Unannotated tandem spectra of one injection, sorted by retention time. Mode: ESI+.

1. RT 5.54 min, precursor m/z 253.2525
235.2418 20
235.2061 8
219.2107 10
213.0368 52
195.1406 5
173.1327 11
172.0968 22
169.1585 7
163.1502 5
155.1432 6
149.1347 8
142.1327 12
141.1274 99
137.1343 14
135.1171 13
125.1327 6
125.0962 6
124.1208 9
123.1171 64
121.1016 9
113.0601 7
111.1172 17
109.1016 62
107.0871 8
99.0820 6
97.1016 44
97.0653 6
95.0860 76
93.0704 8
87.0446 13
85.1026 11
85.0663 8
85.0290 17
83.0861 39
82.0738 8
81.0705 100

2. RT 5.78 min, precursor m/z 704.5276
577.5094 8
576.5065 52
575.5031 100
574.4902 5
447.3466 3
313.2741 3
293.2108 4
271.1530 4
263.2367 4
239.2368 5
209.1331 4
169.0260 11
161.1325 3
151.1095 3
149.1302 3
147.1146 3
137.1303 4
135.1147 4
133.0990 4
131.0835 3
123.1149 9
121.0993 5
119.0836 3
112.9980 3
109.0995 15
107.0839 5
105.0683 15
97.0997 6
96.0874 3
95.0841 25
93.0685 7
85.1000 7
83.0843 7
81.0742 6
81.0688 21
79.0532 4

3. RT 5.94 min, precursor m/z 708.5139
708.5131 3
665.4593 4
664.4570 20
663.4536 35
609.3972 4
608.3945 25
607.3911 44
598.4870 2
597.4849 8
553.3355 3
552.3318 21
551.3285 47
497.2721 5
496.2692 38
495.2660 100
440.2067 18
439.2033 52
384.1443 7
383.1406 26
327.0776 10
293.2110 5
151.1120 3
147.1017 3
134.9819 11
133.0858 2
121.1014 2
117.0915 2
109.1013 3
107.0860 2
95.0860 5
93.0704 2
89.0602 9
81.0705 4

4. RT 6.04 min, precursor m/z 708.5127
672.4902 3
671.4855 4
665.4606 4
664.4566 21
663.4532 37
609.3991 4
608.3941 25
607.3910 48
598.4866 3
597.4854 10
575.5038 2
553.3334 3
552.3315 24
551.3283 50
497.2727 4
496.2690 39
495.2657 100
440.2065 16
439.2032 51
384.1440 7
383.1406 27
327.0775 9
293.2106 4
151.1117 2
134.9818 15
95.0860 2
81.0704 2

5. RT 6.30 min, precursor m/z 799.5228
799.5159 100
783.5635 9
782.5557 24
653.4752 2
559.3103 7
520.3350 5
507.4142 4
504.3409 4
502.3219 2
498.3793 13
480.3794 6
333.1215 5
316.1130 2
315.1049 22
307.2668 2
293.2158 6
237.1552 4
236.1491 43
187.0603 2
184.0735 21
169.0490 2
151.1133 3
151.1007 2
147.1187 2
147.1028 2
144.1037 5
135.1182 2
133.1022 2
133.0873 4
109.1023 4
107.0867 2
105.0714 19
97.1022 2
95.0870 6
89.0612 15
81.0714 5

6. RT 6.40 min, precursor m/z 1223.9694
673.5098 4
657.5083 7
656.4935 47
655.4904 100
648.4882 26
647.4854 62
646.4758 12
645.4854 6
592.4656 23
591.4596 63
590.4534 2
589.4482 5
379.3411 2
337.2786 3
336.2297 6
335.2188 33
319.2278 3
315.1965 2
293.2161 5
235.1305 10
195.0991 13
121.1022 2
109.1024 2
95.0871 6
81.0709 4

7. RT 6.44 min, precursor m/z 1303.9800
675.5109 5
674.5047 28
673.5009 100
672.4890 33
671.4855 63
671.3777 2
656.4913 8
655.4883 22
654.4788 15
653.4750 24
599.5165 3
391.2454 8
389.2296 3
339.2957 3
335.2193 14
333.2034 7
317.2144 4
109.1028 2
95.0860 3
81.0713 4

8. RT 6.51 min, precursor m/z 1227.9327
655.4884 15
654.4786 43
653.4752 100
653.3690 3
597.4487 6
373.2347 6
318.2118 4
317.2086 24

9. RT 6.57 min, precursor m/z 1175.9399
602.4825 12
601.4799 32
600.4728 3
599.4587 11
598.4518 40
597.4488 100
597.3104 3
321.2400 3
318.2181 2
317.2088 9
299.2631 2

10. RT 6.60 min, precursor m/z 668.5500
633.5085 10
615.5001 11
493.3872 10
353.2679 10
352.2632 10
351.2524 38
340.2998 20
339.2963 100
295.2267 17
279.2321 11
278.2200 12
277.2216 72
227.1317 12
165.1302 21
161.1350 11
151.1141 15
149.1348 14
147.1191 10
139.1137 13
135.1190 27
133.1033 14
125.0982 13
123.1189 11
121.1032 31
119.0874 13
113.0979 12
109.1030 36
107.0873 23
105.0717 11
99.0822 12
97.1029 22
95.0872 54
93.0716 26
83.0871 25
81.0715 45
79.0558 16

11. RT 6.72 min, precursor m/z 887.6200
887.6214 100
657.5206 1
609.2750 4
608.2733 3
607.2629 1
575.2762 1
549.2539 4
548.2499 5
547.2462 1
535.2430 1
293.2161 1
279.2336 1
262.2565 1
195.1029 1
168.1088 1
109.1025 1
105.0711 2
102.0686 1
95.0870 1
89.0606 2
87.0453 1
81.0714 1
80.0555 1

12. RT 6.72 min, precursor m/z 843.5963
843.5959 100
776.5608 2
563.3665 1
505.3591 1
271.1541 1
177.1135 1
146.0954 1
133.0873 1
124.0823 2
117.0924 1
109.1026 1
102.0691 2
89.0612 1
87.0455 1
81.0708 1
80.0556 1

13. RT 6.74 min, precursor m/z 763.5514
763.5480 100
746.5613 3
745.5562 3
576.5214 2
575.5046 7
468.3641 2
319.1837 9
318.1802 44
318.1463 3
259.1672 5
236.1532 3
184.0734 4
148.0451 4
147.0417 50
134.0342 4
132.1039 3
131.0836 3
109.1022 1
95.0872 4
86.0978 3
85.0766 18
81.0713 3

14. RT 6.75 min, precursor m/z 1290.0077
658.5081 13
657.5048 54
656.4941 57
655.4908 100
655.3858 4
655.3397 3
375.2506 8
337.2752 3
320.2276 5
319.2243 19
81.0706 2

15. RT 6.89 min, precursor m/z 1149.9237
601.4703 4
600.4674 39
599.4642 100
575.4546 3
574.4518 31
573.4486 86
318.2116 3
317.2083 17
293.2107 2

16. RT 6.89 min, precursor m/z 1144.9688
296.2299 19
295.2266 100
278.2194 11
277.2160 62
221.1535 3
151.1117 4
149.1324 3
147.1168 2
137.0961 4
135.1169 4
133.1013 3
121.1014 5
109.1015 3
107.0859 3
99.0809 2
95.0860 4
93.0703 5
81.0704 4
79.0548 2

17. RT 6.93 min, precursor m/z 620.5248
620.5211 9
357.2070 4
340.1945 13
339.1906 100
339.1517 4
328.2346 4
327.2271 14
296.2307 7
295.2265 33
278.2243 6
277.2159 26
151.1140 4
121.1027 5
109.1028 4
95.0861 7
93.0711 4
81.0712 6

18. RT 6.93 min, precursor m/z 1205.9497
656.4947 5
655.4913 11
631.5010 2
630.4788 9
629.4744 21
600.4662 10
599.4644 34
598.4523 8
597.4492 23
317.2084 7
316.1964 17
315.1928 100
294.2187 2
293.2110 9
151.1117 8

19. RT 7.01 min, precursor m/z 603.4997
603.4986 100
571.4439 1
326.3102 1
326.2190 1
325.2110 3
324.2938 1
324.2034 1
323.2013 3
322.2800 1
322.2471 2
321.2399 8
316.1998 2
315.1926 8
309.3035 1
308.2944 8
306.2819 1
293.2162 1
291.1978 1
263.1684 4
261.2236 1
208.1073 1
207.1047 4
177.1275 8
135.1183 1
121.1025 1
121.0659 1
119.0865 1
109.1025 1
107.0866 1
95.0871 3
93.0711 1
87.0455 3
83.0867 1
81.0713 2
79.0555 1

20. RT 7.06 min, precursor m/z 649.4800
649.4802 100
615.5133 3
469.3602 6
468.3574 16
355.2295 1
353.2744 2
351.2570 1
339.2897 3
337.2728 4
293.2141 1
277.2207 2
257.1188 1
243.1038 2
205.1184 1
204.1121 9
200.0837 1
196.1724 1
185.0597 1
151.1132 1
149.1339 1
147.1186 2
147.0428 1
135.1187 2
133.1027 1
123.1182 1
121.1028 2
111.0817 1
109.1028 3
107.0872 2
105.0711 1
97.1027 1
95.0871 4
93.0713 2
89.0611 1
83.0868 1
81.0713 4

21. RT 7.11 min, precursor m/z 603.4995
603.4983 100
572.4470 1
571.4446 2
496.3416 1
325.2172 3
323.2015 3
322.2791 1
322.2477 2
321.2400 8
316.2027 3
315.1933 14
293.2153 2
263.1689 3
207.1049 3
177.1275 7
123.1183 1
121.1029 1
121.0659 1
109.1027 2
95.0871 2
87.0455 2
81.0714 2

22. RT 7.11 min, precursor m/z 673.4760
531.4666 10
530.4648 14
426.8873 7
391.2440 46
337.2392 9
166.0965 7
165.0937 32
146.0955 35
145.0626 11
144.0827 100
133.0875 10
124.0824 36
123.1177 9
121.1022 10
117.0930 32
117.0851 7
115.0764 10
109.1022 9
102.0691 33
95.0868 9
89.0610 11
87.0457 9
85.0772 13
81.0710 12
80.0555 25

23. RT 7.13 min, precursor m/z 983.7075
983.7160 100
859.6647 3
784.8597 4
703.4841 4
701.4742 14
673.5154 4
671.4991 4
653.4937 4
644.9259 4
383.8085 3
351.2189 6
335.2244 11
313.6812 3
277.2220 5
109.1024 5
105.0714 14
97.1243 2
95.0870 14
93.0709 3
83.0866 5
81.0712 11

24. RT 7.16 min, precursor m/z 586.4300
532.3901 2
531.3790 19
530.3757 41
476.3183 4
475.3164 38
474.3130 100
474.2178 3
419.2541 14
418.2502 49
363.1907 8
362.1878 33
317.2139 2
307.1338 3
306.1251 19
282.1674 3
250.0661 4
226.1021 3

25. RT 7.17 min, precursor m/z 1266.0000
660.5254 19
659.5184 57
658.5096 81
657.5066 100
657.3997 3
632.4944 23
631.4905 63
597.4532 3
375.2579 7
337.1794 2
322.2469 2
321.2400 10
320.2310 2
319.2240 18
316.2015 5
315.1930 30

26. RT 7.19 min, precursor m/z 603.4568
572.4364 6
571.4332 12
319.2239 5
316.1964 22
315.1929 100
293.2110 7
263.1641 3
207.1012 4
177.1272 6
151.1117 12
87.0446 2

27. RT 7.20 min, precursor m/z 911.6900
911.6938 100
632.4767 14
631.4556 43
600.4796 13
599.4675 35
552.9786 3
544.2289 3
532.3718 4
531.3768 17
492.3432 5
491.3445 18
369.2684 6
336.2277 3
335.2254 29
327.2598 3
319.2305 18
253.8164 3
235.1347 5
184.0743 5
176.7993 3
133.0874 5
124.0818 4
117.0922 5
109.1026 3
109.0296 5
102.0688 4
97.1026 4
95.0865 7
89.0612 12
87.0643 3
87.0453 5
81.0714 12
81.0347 4
80.0555 5
79.0554 3

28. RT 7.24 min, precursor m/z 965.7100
965.7220 100
687.4888 10
686.4788 3
685.4745 17
685.3824 7
683.4639 3
671.4948 11
669.4832 14
655.5002 8
654.4858 9
653.4888 11
592.2679 2
351.2204 9
335.2196 19
333.2073 3
319.2272 3
317.2137 3
293.2167 3
239.2430 3
147.1198 3
145.1022 2
131.0866 2
121.1021 3
119.0867 3
109.1024 8
107.0867 4
105.0713 3
101.0975 2
97.1025 3
95.0871 15
93.0711 5
83.0868 3
81.0713 14
79.0556 5

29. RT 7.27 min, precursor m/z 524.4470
524.4460 100
506.3539 1
329.8146 1
264.2716 1
262.2574 2
250.2575 1
250.1826 1
223.1563 1
222.1524 6
210.1520 5
196.1351 1
176.1446 2
174.9893 1
164.1456 2
123.1178 1
112.0883 2
109.1022 1
95.0867 1
83.0869 2
81.0711 1

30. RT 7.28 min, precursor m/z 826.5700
826.5762 26
808.6085 2
740.5175 5
739.5212 6
546.3342 6
545.3260 27
544.3250 59
522.3490 4
486.2629 10
485.2507 34
467.2504 7
459.2692 3
458.2580 32
457.2558 100
442.2719 8
441.2605 19
354.1904 2
295.1172 2
294.1104 3
267.1202 7
266.1127 20
236.1527 7
184.0752 7
105.0714 4
93.0711 4
89.0611 3

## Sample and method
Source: Zea mays
Acquired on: Q-Exactive
Method: Q-Exactive LC-MS/MS
Health: healthy
Project: 3D-Maize I
MassIVE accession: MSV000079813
